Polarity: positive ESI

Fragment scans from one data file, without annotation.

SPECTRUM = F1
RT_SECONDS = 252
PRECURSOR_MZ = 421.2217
mz | height
:--- | :---
71.9610 | 126
111.0803 | 289
181.0857 | 216
187.9495 | 135
215.7660 | 271
215.7907 | 449
223.0957 | 999
304.2652 | 166
343.1916 | 138
//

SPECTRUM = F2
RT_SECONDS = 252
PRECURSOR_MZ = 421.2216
mz | height
:--- | :---
108.0233 | 595
111.0437 | 965
122.0368 | 631
220.0034 | 999
//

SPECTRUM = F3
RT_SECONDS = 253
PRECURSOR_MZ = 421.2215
mz | height
:--- | :---
81.0982 | 443
111.0441 | 999
114.1201 | 538
151.8668 | 473
167.2087 | 455
181.0858 | 603
220.0031 | 675
223.0965 | 632
267.8556 | 470
//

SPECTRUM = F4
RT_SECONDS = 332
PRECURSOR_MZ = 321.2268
mz | height
:--- | :---
81.0698 | 285
106.1124 | 228
147.1169 | 261
183.1752 | 250
203.1803 | 374
216.7665 | 999
//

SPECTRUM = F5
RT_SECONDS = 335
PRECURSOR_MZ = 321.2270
mz | height
:--- | :---
68.0790 | 503
79.0541 | 704
81.0699 | 999
91.0543 | 620
117.0897 | 537
139.9112 | 500
220.0105 | 671
//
